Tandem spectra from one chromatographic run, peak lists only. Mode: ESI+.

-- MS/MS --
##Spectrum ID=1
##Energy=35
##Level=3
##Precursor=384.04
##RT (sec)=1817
155.9790/8
173.1125/8
226.2578/10
302.7005/8
319.6110/14
320.2880/62
326.0150/38
328.6861/100
329.3746/19
335.3871/76
340.1607/61
340.9570/24
341.5781/15
345.8217/49
363.6734/10
366.5706/10
368.7116/43
369.3131/66
372.0913/29
372.8418/47
374.4947/22
378.1005/20

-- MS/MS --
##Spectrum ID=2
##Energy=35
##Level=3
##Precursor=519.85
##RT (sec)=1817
453.9821/5
462.5150/5
463.3878/5
476.4980/5
494.0456/7
496.8073/9
502.6734/23
506.1544/11
511.0908/100
512.0925/7

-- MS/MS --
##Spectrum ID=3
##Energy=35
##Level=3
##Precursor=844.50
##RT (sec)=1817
456.3325/45
557.3697/5
585.3475/56
670.2018/13
680.2582/4
698.4473/100
826.4318/47
827.4547/20

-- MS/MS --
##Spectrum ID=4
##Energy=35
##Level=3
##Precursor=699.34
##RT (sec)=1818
244.9418/7
358.2518/26
437.1235/4
457.3967/5
469.3998/4
487.2245/5
552.6039/9
558.3284/5
568.1985/8
585.4097/10
586.2293/100
653.2991/12
663.3919/10
671.0087/9
681.3172/71

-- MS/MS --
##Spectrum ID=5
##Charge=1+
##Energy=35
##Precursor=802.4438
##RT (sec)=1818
244.0964/45
281.2885/6
407.1702/6
460.3997/9
504.2430/100
541.4404/11
559.4203/75
603.4551/13
656.5383/8
674.4189/9
784.6808/14
785.5884/17

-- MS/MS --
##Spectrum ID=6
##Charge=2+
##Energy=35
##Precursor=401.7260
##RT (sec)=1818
244.1322/39
281.2371/4
299.2167/73
392.7460/10
504.3528/100
559.3829/82
656.4221/9

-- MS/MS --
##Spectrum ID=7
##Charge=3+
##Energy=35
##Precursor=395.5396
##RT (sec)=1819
374.6627/4
378.2305/7
383.9463/100
469.4087/5
489.3597/5
519.8369/16

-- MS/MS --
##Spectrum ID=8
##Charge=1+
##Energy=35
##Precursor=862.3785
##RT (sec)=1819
245.1261/4
358.2231/9
439.2454/5
456.6633/6
457.3209/11
568.3724/5
570.2813/6
585.5005/15
586.2130/65
603.3415/17
633.3220/5
680.4826/10
681.3656/16
688.4203/6
698.3372/61
699.2215/70
716.3348/56
826.5225/7
827.4208/5
844.4505/100
845.4544/12

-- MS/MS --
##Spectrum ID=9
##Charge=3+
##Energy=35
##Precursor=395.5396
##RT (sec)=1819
374.5462/5
378.4299/5
384.0711/100
469.5809/5
520.0357/14

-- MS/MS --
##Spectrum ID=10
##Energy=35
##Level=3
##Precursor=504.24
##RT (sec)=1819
227.2159/4
244.1864/100

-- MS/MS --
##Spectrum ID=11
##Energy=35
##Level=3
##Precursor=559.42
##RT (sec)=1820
261.0889/6
264.2697/8
281.3130/23
299.4541/8
444.3890/19
460.3190/45
462.3048/10
531.4474/14
541.3664/100

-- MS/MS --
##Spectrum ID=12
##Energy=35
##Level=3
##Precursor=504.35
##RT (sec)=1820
244.0762/100

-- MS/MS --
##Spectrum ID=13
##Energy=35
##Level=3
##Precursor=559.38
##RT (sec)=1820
261.0699/5
264.1045/5
281.3318/28
299.4465/8
431.0641/8
444.3847/18
460.3966/58
462.4572/5
531.3129/9
541.4748/100
542.5120/4

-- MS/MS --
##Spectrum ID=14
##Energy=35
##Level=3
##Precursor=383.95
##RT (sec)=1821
172.9119/5
212.0441/5
225.9927/6
240.2137/4
247.7043/9
255.5898/5
306.7635/4
320.2377/64
326.4092/15
328.8502/72
333.6207/5
335.2662/100
339.8885/30
341.1376/53
345.7500/31
353.4898/7
368.8561/67
369.5761/25
372.4409/47
374.4714/8
377.9602/13

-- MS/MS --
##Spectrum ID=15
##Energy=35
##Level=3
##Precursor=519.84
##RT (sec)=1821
460.5079/4
464.6378/5
469.2426/4
489.4290/6
494.4330/9
497.9313/15
502.2125/15
506.0051/6
511.0527/100

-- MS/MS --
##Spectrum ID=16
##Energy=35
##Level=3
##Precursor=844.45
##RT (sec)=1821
358.1652/6
456.3439/71
459.1681/5
522.3654/4
557.6304/5
567.3185/6
585.2241/52
654.4462/7
670.5037/16
681.3563/14
698.3557/100
699.2910/7
716.4877/8
826.4849/35
827.4810/50

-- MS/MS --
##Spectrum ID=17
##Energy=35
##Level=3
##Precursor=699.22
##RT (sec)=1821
358.1446/11
436.2497/5
438.3278/4
439.3091/5
456.3626/9
457.1174/9
550.5355/8
552.3461/6
568.3932/15
569.2941/5
586.0956/58
635.4372/12
653.0737/14
653.7174/5
663.2840/9
670.1999/5
671.0900/8
680.2731/33
681.2500/100

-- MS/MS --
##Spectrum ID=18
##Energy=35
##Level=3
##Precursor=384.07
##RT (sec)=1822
173.0275/7
226.1888/10
244.2660/4
247.8857/13
265.5716/7
282.3987/6
320.0430/49
320.7605/16
326.1169/42
328.7143/100
329.3644/42
335.4229/92
340.0397/70
341.2354/38
345.7948/51
363.3297/5
366.6468/6
368.8526/39
369.6073/23
372.4464/73
374.6376/32
378.2434/11

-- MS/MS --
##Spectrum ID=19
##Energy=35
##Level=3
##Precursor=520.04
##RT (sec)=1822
398.6749/4
452.9189/4
468.4833/4
481.1688/5
494.3162/8
502.1823/15
505.8016/16
511.0333/100
511.9421/8

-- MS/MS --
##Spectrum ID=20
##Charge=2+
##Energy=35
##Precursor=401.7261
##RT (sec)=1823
244.1947/43
281.3091/5
299.2207/74
393.0591/9
504.2746/100
559.4086/100
603.4454/6
656.5429/11

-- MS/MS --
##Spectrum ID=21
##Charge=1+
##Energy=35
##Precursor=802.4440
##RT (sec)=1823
244.1018/37
281.2119/7
407.2828/4
460.3370/7
504.2806/100
541.4652/12
559.4577/60
603.3758/14
656.4024/7
674.3017/10
784.4377/13
785.5236/22

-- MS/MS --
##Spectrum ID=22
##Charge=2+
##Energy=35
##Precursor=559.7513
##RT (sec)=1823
260.1562/5
389.0790/4
486.7222/15
504.2286/16
541.5978/12
542.2807/7
550.9123/5
615.3615/33
700.8994/5
730.4503/12
734.2748/7
841.4211/5
859.3815/32
954.4651/19
955.4700/8
972.4329/100

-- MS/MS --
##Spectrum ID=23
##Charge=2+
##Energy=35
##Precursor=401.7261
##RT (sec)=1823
244.1471/50
245.0958/5
299.1891/80
300.2462/9
393.0059/10
504.2818/100
505.3844/22
559.3998/90
560.4008/21
603.5030/4
656.3660/7

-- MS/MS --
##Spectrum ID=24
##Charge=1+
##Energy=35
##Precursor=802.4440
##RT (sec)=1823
244.1229/40
245.1895/4
281.1690/5
504.3031/100
505.2865/25
541.3559/8
542.3202/5
559.3975/60
560.4938/21
603.4001/16
604.3253/6
656.4992/9
674.3501/7
784.5549/10
785.4913/21
786.5547/11

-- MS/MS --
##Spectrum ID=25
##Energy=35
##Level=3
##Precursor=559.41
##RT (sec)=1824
261.0641/7
264.2107/7
281.2933/31
299.2223/10
363.3381/4
403.4556/4
431.1990/6
443.4072/5
444.3875/29
460.3336/55
462.2808/13
531.4943/10
541.3629/100

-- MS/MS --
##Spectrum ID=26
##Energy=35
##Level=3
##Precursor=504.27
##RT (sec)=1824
227.2242/6
244.1339/100

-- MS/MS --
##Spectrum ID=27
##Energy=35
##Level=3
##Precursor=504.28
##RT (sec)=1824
244.1033/100

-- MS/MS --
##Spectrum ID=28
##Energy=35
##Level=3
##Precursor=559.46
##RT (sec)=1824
261.1319/10
264.1325/10
281.2279/41
443.2207/5
444.4113/14
460.3157/41
462.4957/6
531.6230/6
541.3701/100
542.3116/4

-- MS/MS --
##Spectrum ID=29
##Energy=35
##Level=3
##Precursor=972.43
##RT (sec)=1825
481.2747/4
627.2805/5
699.2798/6
710.2277/5
712.3286/5
728.3074/5
826.3441/11
827.4098/5
844.4564/9
919.4506/5
936.6351/22
937.4122/14
938.4109/5
954.4467/100
955.5191/39

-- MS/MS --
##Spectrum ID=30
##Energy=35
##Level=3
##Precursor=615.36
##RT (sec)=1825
212.9294/5
230.2191/5
358.6569/5
359.4252/5
368.3568/7
451.2659/16
452.2538/10
469.2844/11
504.2707/10
571.4529/9
579.4623/19
580.3096/56
597.3591/100
598.3057/27

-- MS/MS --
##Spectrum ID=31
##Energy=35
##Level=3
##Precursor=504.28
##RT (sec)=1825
244.1320/100

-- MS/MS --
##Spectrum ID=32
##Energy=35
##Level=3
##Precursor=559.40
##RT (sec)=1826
261.1963/7
264.1365/6
281.2072/51
299.2872/12
363.1608/4
443.4392/5
444.3910/19
460.3618/55
462.3064/6
531.4638/8
541.4250/100
542.5127/5

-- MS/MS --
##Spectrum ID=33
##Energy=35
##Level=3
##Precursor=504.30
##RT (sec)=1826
244.0830/100

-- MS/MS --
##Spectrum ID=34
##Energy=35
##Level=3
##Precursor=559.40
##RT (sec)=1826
233.0089/4
261.1349/5
264.4478/4
281.3233/25
299.3772/8
443.4232/5
444.3927/28
460.4156/44
462.5351/8
531.3920/8
541.3967/100
542.1267/4

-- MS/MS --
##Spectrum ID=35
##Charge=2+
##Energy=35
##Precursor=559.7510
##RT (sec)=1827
260.1590/6
486.5502/14
504.2916/14
541.9462/10
615.3796/24
730.3287/8
734.3637/7
841.5339/5
859.4070/30
954.3979/18
955.4614/7
972.4088/100

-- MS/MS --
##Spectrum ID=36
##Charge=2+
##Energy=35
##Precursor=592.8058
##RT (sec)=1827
247.9786/8
494.3840/98
495.3527/17
511.0263/11
519.8803/8
520.5533/6
535.5869/8
575.6275/29
583.9150/32
584.5753/42
673.4470/12
691.4329/100
692.4922/28
738.4862/13
809.6110/7
810.4974/7
828.4251/8
829.5400/6
937.5740/21
938.5291/10
1038.5485/25
1039.6693/10

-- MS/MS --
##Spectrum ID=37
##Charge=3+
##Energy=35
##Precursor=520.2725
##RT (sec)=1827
462.4326/6
471.7556/8
602.0275/16
707.1079/100

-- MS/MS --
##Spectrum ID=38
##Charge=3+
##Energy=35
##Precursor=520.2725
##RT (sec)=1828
462.4617/8
471.6616/8
500.9261/4
602.1263/14
707.2111/100

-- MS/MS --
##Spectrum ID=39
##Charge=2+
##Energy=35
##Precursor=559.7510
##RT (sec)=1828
260.1779/5
389.2515/4
486.5673/16
504.2715/18
541.6255/5
542.2795/7
550.8365/6
615.2972/28
616.3157/7
730.3012/9
734.3268/8
841.3829/5
859.3663/29
860.3592/8
954.4511/17
955.4214/13
972.4429/100
973.4638/36

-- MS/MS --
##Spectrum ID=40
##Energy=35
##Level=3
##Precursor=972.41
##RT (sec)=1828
584.2967/4
714.1190/6
728.4112/4
730.2880/4
809.4470/7
826.4929/4
827.4011/7
842.3541/5
919.3344/10
936.4240/21
937.5778/22
954.4746/100
955.4831/44

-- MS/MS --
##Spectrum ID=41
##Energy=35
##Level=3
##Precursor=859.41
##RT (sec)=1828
514.1948/6
629.4280/5
714.6344/5
731.3552/5
748.4608/6
823.1335/11
824.4042/12
841.3965/100
842.4126/31

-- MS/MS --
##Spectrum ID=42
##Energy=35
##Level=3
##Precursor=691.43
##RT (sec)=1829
217.1680/5
245.0253/6
316.1437/7
358.1595/8
359.2233/6
412.1165/12
426.3435/10
429.2434/37
444.3682/61
447.2736/6
500.2851/5
501.2932/7
509.3416/5
510.4193/9
527.3255/96
528.3967/14
545.3271/68
594.3651/6
604.6081/6
656.5645/7
673.4229/100
674.5281/29

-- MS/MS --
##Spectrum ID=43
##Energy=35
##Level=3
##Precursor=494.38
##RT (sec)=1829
322.0626/5
339.2973/4
351.4691/5
363.2891/12
379.2065/5
381.2532/18
407.4631/9
433.2133/4
466.4517/26
476.3439/100
477.3449/30

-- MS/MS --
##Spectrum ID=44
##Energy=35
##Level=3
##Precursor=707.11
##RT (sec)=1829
545.0367/6
557.7844/7
568.0279/12
577.0975/25
607.3870/8
608.1894/4
657.6241/18
660.9758/6
666.2198/12
675.1198/100
689.5681/4
693.1556/43
698.2214/25

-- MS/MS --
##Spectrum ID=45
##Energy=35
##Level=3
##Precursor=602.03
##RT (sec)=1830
413.6955/8
440.0915/29
446.3668/7
452.6606/8
463.0798/38
471.9453/56
494.3070/36
509.4394/10
519.6863/10
520.5279/7
528.7176/27
552.3997/44
553.5594/26
560.8641/18
561.5274/22
569.9610/100
570.6258/10
579.2720/14
584.5557/7
588.0353/74
592.8449/88
593.5291/70

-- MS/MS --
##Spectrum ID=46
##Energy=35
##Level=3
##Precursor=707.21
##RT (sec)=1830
544.9641/5
558.0590/10
567.9689/12
577.0746/33
607.5610/12
649.2293/5
657.5132/13
661.1356/5
666.2173/7
675.2037/100
689.9119/4
693.0015/20
693.6152/15
698.1932/32
699.1000/4

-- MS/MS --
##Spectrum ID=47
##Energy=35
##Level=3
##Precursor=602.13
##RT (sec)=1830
233.1112/7
261.0702/15
452.8272/15
462.8149/53
463.4817/38
472.0036/55
495.0930/11
496.7921/6
519.8380/37
520.4536/6
528.5359/9
540.3599/7
543.6331/8
544.5082/15
552.6785/40
556.4206/8
561.3181/27
566.9661/9
570.1530/100
587.9641/45
593.1782/60
593.8796/7

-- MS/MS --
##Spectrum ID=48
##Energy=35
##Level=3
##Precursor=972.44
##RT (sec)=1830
716.3696/4
730.3505/4
808.4304/4
826.4312/7
827.4293/6
844.0130/9
936.5321/18
937.4246/17
954.4283/100
955.5163/40

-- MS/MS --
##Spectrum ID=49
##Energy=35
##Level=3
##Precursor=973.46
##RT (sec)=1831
451.2940/4
586.3455/5
697.4965/4
713.4089/5
714.2910/6
716.3150/10
727.9207/5
808.1255/9
827.5831/5
845.5574/6
920.6447/4
937.3399/19
938.4249/13
939.4197/5
954.5480/16
955.4844/100
956.5640/36

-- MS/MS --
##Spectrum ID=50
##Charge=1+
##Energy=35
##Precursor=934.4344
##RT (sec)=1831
500.3259/5
581.3722/12
599.4248/22
617.3733/6
652.3710/38
653.2789/20
670.3337/47
688.3311/10
733.4051/7
746.4183/58
751.3591/100
752.3190/20
769.3487/88
787.4376/61
898.3366/5
916.4578/17

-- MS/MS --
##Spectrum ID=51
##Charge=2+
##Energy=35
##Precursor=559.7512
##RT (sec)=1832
260.2436/5
486.6868/10
504.3262/12
542.0010/10
615.3788/22
730.4514/9
734.3692/7
859.3194/25
954.4238/16
955.4515/8
972.4506/100

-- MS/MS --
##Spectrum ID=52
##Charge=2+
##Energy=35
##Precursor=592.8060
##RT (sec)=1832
248.1773/6
476.3419/6
494.3927/100
495.4083/18
520.1274/8
535.4689/7
575.3969/15
576.1740/7
584.1546/62
584.9704/8
673.3566/8
691.3862/96
692.5006/26
738.4007/13
809.4211/14
810.4512/7
828.5558/8
937.5807/20
938.5186/9
941.4670/6
1038.6333/23
1039.7083/10

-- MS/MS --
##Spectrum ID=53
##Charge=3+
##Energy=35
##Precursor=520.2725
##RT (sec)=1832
462.4144/9
471.6744/6
500.9261/4
602.0708/15
707.1209/100

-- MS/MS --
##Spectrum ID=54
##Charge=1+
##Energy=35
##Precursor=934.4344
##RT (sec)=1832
581.2780/13
582.3237/10
599.3780/21
600.4040/10
617.3088/13
652.3358/34
653.3318/40
654.2787/12
670.3334/53
671.3648/28
688.3385/13
746.4069/64
747.4052/34
751.3860/100
752.4254/91
753.4855/9
769.3264/94
770.4233/65
787.3713/76
788.3878/47
916.4220/16
917.4293/13

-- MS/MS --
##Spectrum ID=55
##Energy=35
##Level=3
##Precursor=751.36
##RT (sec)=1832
581.3986/11
599.3678/5
634.3059/8
635.4034/5
652.3407/100
715.4084/10
723.3817/22
733.3634/37
734.4190/5

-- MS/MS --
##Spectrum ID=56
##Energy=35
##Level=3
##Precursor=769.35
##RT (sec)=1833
537.7251/4
571.3094/4
617.5373/5
652.3406/12
653.2671/50
670.2689/47
707.4656/4
724.1780/4
733.4344/21
734.3957/8
741.5402/9
751.3732/100
752.4156/45

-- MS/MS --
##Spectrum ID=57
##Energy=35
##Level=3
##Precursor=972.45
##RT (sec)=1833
584.3983/10
609.4610/5
713.8972/7
821.4108/5
826.5928/7
827.4944/5
844.3605/14
936.3976/11
937.4861/15
938.4868/4
954.4973/100
955.4456/33

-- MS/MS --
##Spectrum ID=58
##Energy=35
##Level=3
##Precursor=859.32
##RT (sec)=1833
586.0871/4
659.5692/5
712.2733/6
713.3058/4
730.8383/4
823.3034/14
824.2820/25
841.4756/100
842.3515/26

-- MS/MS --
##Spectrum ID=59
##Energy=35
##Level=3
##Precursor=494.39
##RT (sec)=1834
251.0483/4
322.1780/5
339.3344/20
363.2687/12
379.3861/10
381.1954/12
407.3501/9
449.4411/4
466.4566/30
476.3492/100
477.3568/36

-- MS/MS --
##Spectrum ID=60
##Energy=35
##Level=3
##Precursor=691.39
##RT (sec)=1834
245.2369/5
316.0878/5
333.2768/8
356.2619/5
358.2109/7
375.3184/4
376.3859/6
412.1336/7
426.1993/6
427.4039/7
429.2280/20
430.3576/5
444.3468/45
457.1572/11
527.3198/100
528.3361/5
545.3652/56
594.3348/5
655.3963/12
656.4823/12
673.5334/91
674.4691/19

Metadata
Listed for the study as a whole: food metagenome, blank sample
Instrument: LTQ-FT (Thermo Fisher Scientific)
This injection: organism: food metagenome; food: Yogurt
Data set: Untargeted metabolome analysis of foods using LC-MS (1)
Repository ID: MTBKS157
